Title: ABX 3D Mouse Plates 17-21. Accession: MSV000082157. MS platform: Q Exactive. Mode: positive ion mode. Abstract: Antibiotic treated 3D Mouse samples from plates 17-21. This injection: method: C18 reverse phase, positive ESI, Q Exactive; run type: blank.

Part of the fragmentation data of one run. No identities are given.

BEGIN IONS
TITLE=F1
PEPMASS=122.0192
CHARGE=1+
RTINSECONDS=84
60.9868 2
62.9294 4
78.9972 7
79.0176 1
84.9597 12
97.0076 23
99.0032 5
104.0088 2
116.9660 1
122.0192 100
END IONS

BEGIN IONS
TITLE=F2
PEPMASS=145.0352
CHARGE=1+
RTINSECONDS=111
62.9295 6
84.9598 16
97.0076 6
121.9660 27
122.0191 100
END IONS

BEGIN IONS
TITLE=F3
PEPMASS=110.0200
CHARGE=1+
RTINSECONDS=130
77.9989 18
87.0040 100
88.0041 12
96.0092 7
97.0095 4
END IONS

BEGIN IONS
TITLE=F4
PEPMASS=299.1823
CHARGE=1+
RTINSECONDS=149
57.0006 2
65.9688 3
81.0700 3
126.1227 3
235.8958 3
253.1770 5
282.2784 68
283.2840 3
299.1820 100
END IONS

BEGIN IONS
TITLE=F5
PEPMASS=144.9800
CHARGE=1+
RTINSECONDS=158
62.9294 22
103.9554 12
121.9660 100
144.9820 4
END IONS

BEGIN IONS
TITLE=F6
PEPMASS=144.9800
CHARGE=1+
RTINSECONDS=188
62.9294 19
103.9554 12
120.9651 3
121.9660 100
144.9822 4
END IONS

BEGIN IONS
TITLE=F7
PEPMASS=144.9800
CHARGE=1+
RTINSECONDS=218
62.9294 21
103.9555 11
121.9660 100
144.9821 5
END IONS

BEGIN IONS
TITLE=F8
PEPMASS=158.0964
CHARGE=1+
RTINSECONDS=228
90.9765 35
106.9641 3
111.0634 3
145.9812 3
158.0965 100
END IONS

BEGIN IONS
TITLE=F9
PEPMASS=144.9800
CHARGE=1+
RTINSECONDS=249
62.9294 21
103.9554 13
121.9660 100
144.9817 3
END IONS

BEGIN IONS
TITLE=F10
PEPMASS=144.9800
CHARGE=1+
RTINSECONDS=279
62.9294 18
103.9555 11
121.9660 100
144.9821 4
END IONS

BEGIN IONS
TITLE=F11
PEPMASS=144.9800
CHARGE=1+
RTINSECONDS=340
62.9294 20
103.9555 12
121.9661 100
144.9821 4
END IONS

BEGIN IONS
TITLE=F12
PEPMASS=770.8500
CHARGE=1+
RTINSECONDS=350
90.9766 46
158.9639 66
184.0732 7
197.9439 3
226.9513 100
362.9263 6
533.6068 3
733.7874 4
END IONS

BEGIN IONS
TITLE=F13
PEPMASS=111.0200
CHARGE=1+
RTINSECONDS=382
69.9342 31
70.9420 37
70.9581 89
77.9989 15
87.0040 100
88.0042 73
88.9523 14
88.9683 35
89.0018 13
97.0094 30
END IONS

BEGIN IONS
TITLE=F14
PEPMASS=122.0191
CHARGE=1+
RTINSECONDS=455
60.9868 4
62.9294 4
78.9971 6
84.9597 11
97.0076 21
99.0033 6
104.0083 3
116.9662 3
120.0235 2
122.0191 100
END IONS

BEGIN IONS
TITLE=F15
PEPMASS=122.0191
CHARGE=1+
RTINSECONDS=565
60.9868 2
62.9294 2
78.9970 6
79.0546 2
84.9597 12
97.0075 23
99.0030 5
104.0085 2
120.0236 1
122.0191 100
END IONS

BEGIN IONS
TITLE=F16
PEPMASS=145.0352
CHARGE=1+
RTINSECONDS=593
62.9294 7
84.9598 15
97.0076 7
103.9551 3
104.0086 4
121.9661 33
122.0191 100
END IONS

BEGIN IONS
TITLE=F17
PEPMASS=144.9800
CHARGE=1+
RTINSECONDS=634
62.9294 22
103.9555 12
121.9660 100
144.9820 4
END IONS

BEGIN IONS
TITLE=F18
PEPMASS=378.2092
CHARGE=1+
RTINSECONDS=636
178.8789 7
194.1644 8
257.1093 8
306.7236 8
335.1677 37
337.1827 100
338.1826 10
355.1924 33
END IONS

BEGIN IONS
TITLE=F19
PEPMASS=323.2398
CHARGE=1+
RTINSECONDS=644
83.0859 8
92.8586 8
95.0854 11
109.1017 8
166.9434 9
241.8846 10
250.1644 7
323.2399 100
END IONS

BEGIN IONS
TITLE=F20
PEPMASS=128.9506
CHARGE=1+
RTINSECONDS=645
59.9306 25
72.9373 14
85.0066 9
86.0064 100
86.9412 9
88.0757 68
95.0114 10
111.9681 43
118.9673 13
128.9507 25
END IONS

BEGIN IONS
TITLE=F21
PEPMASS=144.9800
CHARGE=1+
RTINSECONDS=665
62.9294 21
103.9555 10
121.9661 100
144.9821 6
END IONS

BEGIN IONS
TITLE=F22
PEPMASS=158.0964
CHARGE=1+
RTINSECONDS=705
90.9764 28
117.9593 9
158.0964 100
END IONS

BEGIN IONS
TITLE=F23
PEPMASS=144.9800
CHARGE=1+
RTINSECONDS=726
62.9294 21
103.9555 13
121.9661 100
144.9820 4
END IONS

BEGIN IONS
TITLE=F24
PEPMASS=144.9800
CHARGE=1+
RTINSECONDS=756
62.9294 21
103.9555 11
121.9661 100
144.9821 4
END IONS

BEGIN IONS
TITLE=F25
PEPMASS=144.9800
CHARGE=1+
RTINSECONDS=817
62.9294 22
103.9554 12
121.9660 100
144.9820 4
END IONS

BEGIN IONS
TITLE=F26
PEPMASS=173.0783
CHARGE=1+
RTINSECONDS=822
54.0798 5
67.9978 6
132.0810 9
173.0782 100
END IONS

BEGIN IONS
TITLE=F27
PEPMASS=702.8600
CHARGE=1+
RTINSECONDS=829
90.9765 54
158.9640 64
184.0732 24
226.9287 3
226.9514 100
362.9266 15
END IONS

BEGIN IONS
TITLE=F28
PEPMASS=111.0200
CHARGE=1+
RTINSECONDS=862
69.9343 35
70.9421 46
70.9581 96
77.9989 18
87.0041 100
88.0043 75
88.9525 15
88.9685 33
89.0020 14
97.0096 32
END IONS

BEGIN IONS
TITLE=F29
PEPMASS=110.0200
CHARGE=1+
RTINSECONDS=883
68.9629 9
69.9342 28
70.9421 5
72.9372 7
77.9989 16
87.0041 100
88.0042 10
90.9477 4
96.0093 9
97.0097 4
END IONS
